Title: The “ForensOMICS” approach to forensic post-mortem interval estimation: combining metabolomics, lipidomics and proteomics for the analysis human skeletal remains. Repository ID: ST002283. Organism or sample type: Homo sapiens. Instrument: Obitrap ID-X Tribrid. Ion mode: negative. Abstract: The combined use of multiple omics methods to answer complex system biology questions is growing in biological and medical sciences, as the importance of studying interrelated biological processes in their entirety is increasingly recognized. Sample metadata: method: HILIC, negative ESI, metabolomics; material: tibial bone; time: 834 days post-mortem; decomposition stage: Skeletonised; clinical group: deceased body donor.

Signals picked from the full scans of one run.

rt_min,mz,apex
6.05,615.518,1.1e5
6.05,442.892,6.1e4
6.05,795.535,4.1e4
6.05,605.489,4.1e4
6.05,729.495,3.4e4
6.05,611.465,3.1e4
6.06,830.598,1.1e5
6.06,835.612,4.6e4
6.06,572.850,4.2e4
6.06,745.579,6.6e4
6.06,903.569,3.3e4
6.06,456.250,2.9e4
6.07,615.492,5.9e4
6.07,758.543,5.8e4
6.07,731.329,4.7e4
6.07,831.547,4.5e4
6.07,1139.696,3.8e4
6.08,650.865,6.1e4
6.08,1117.692,4.6e4
6.08,1068.664,4.3e4
6.09,1129.667,6.3e4
6.10,598.502,1.5e5
6.10,833.558,9.9e4
6.10,747.515,7.8e4
6.10,804.581,5.4e4
6.10,712.480,4.7e4
6.10,503.408,3.9e4
6.10,1140.698,3.2e4
6.10,719.564,3.0e4
6.11,468.448,1.0e5
6.11,773.375,7.6e4
6.11,589.477,4.5e4
6.12,586.481,1.6e5
6.12,511.276,5.2e4
6.12,922.607,3.0e4
6.13,1121.697,7.6e4
6.13,745.481,3.6e4
6.13,377.299,3.1e4
6.14,1095.683,1.7e5
6.14,942.201,1.1e5
6.14,612.497,8.6e4
6.14,844.412,4.5e4
6.14,849.546,4.0e4
6.14,1131.728,4.0e4
6.14,424.320,3.1e4
6.15,943.199,1.3e5
6.15,624.437,9.6e4
6.15,1106.715,6.0e4
6.16,1065.206,8.0e4
6.16,651.456,7.6e4
6.16,1019.216,3.3e4
6.17,941.201,1.3e5
6.17,1124.703,3.2e4
6.17,683.311,3.1e4
6.18,772.374,1.0e5
6.18,1105.711,8.9e4
6.18,748.439,4.0e4
6.18,561.301,3.6e4
6.18,631.512,3.0e4
6.18,673.478,3.0e4
6.19,817.603,3.9e4
6.21,830.557,4.9e4
6.21,831.560,4.4e4
6.21,540.461,4.1e4
6.21,779.559,4.1e4
6.21,572.487,3.5e4
6.21,370.242,3.4e4
6.21,747.427,3.2e4
6.21,557.451,2.8e4
6.23,575.429,4.4e4
6.23,596.487,3.2e4
6.24,491.248,4.2e4
6.25,632.450,9.7e4
6.25,839.522,4.9e4
6.26,535.507,1.4e5
6.26,662.474,7.4e4
6.26,871.579,5.2e4
6.26,602.497,4.9e4
6.26,825.602,3.5e4
6.27,592.469,3.6e4
6.27,640.837,3.3e4
6.27,799.176,3.0e4
6.27,444.889,2.8e4
6.27,700.443,2.8e4
6.28,841.522,6.0e4
6.28,1053.779,5.2e4
6.28,707.600,3.2e4
6.29,820.516,1.1e5
6.29,917.585,1.1e5
6.29,971.668,5.5e4
6.29,536.511,5.1e4
6.29,570.471,4.9e4
6.29,696.567,3.7e4
6.30,849.628,1.3e5
6.30,905.527,7.6e4
6.30,888.504,5.3e4
6.30,913.625,3.5e4
6.30,872.583,3.4e4
6.30,891.570,3.1e4
6.30,941.577,2.9e4
6.31,818.593,1.1e5
6.31,1143.683,8.6e4
6.31,899.610,8.4e4
6.31,840.536,5.0e4
6.31,712.835,3.0e4
6.32,733.580,8.7e4
6.32,706.596,8.2e4
6.32,762.527,5.7e4
6.32,1153.712,5.4e4
6.32,842.524,3.3e4
6.32,1189.800,2.9e4
6.33,576.861,4.2e4
6.33,742.500,6.8e4
6.33,510.879,6.4e4
6.33,782.596,4.4e4
6.33,755.350,3.8e4
6.33,876.598,3.1e4
6.34,631.466,1.5e5
6.36,493.460,1.4e5
6.36,781.545,8.8e4
6.36,792.560,6.5e4
6.36,621.437,4.9e4
6.36,775.531,4.9e4
6.37,784.467,8.1e4
6.37,974.598,4.5e4
6.37,706.451,4.1e4
6.37,762.466,4.0e4
6.37,852.454,4.0e4
6.37,698.537,3.7e4
6.38,687.502,3.4e4
6.39,597.428,4.6e4
6.39,945.598,3.6e4
6.40,596.487,7.0e4
6.40,623.462,5.4e4
6.40,837.545,3.6e4
6.41,596.442,1.1e5
6.41,821.589,7.7e4
6.41,864.593,7.1e4
6.41,586.458,4.0e4
6.41,602.487,3.3e4
6.43,605.440,7.4e4
6.43,1041.704,7.2e4
6.43,1155.485,4.0e4
6.43,583.213,3.1e4
6.43,537.378,2.9e4
6.44,1051.734,1.4e5
6.44,877.519,1.4e5
6.44,725.518,1.0e5
6.44,1013.493,7.7e4
6.44,1109.697,7.2e4
6.44,889.493,5.1e4
6.44,644.380,4.9e4
6.44,1120.729,4.6e4
6.44,1025.467,3.6e4
6.44,687.429,3.4e4
6.45,764.549,4.6e4
6.45,900.524,4.2e4
6.45,494.150,3.5e4
6.45,753.378,3.1e4
6.45,531.439,3.1e4
6.45,1082.483,2.9e4
6.46,1019.510,1.5e5
6.46,799.527,1.3e5
6.46,805.520,1.2e5
6.46,945.506,9.4e4
6.46,873.507,8.8e4
6.46,1087.498,7.9e4
6.46,765.573,6.5e4
6.46,941.494,5.9e4
6.46,861.540,3.9e4
6.46,601.376,2.9e4
6.46,625.260,2.8e4
6.47,608.478,8.3e4
6.47,1119.726,6.3e4
6.47,1009.481,4.2e4
6.47,1014.497,4.1e4
6.47,1149.467,3.8e4
6.47,832.539,3.6e4
6.47,957.480,3.4e4
6.48,908.627,1.1e5
6.48,579.416,5.9e4
6.48,1081.481,5.0e4
6.48,968.511,3.9e4
6.48,1077.469,2.9e4
6.51,664.477,1.2e5
6.51,913.626,1.6e5
6.51,931.601,1.3e5
6.51,1067.794,1.2e5
6.51,885.595,7.3e4
6.51,985.684,7.2e4
6.51,855.537,7.0e4
6.51,853.539,6.3e4
6.51,909.631,6.1e4
6.51,616.513,3.6e4
6.51,481.461,3.3e4
6.52,660.514,6.8e4
6.52,955.593,4.5e4
6.54,813.025,6.3e4
6.54,826.291,5.6e4
6.54,495.282,5.2e4
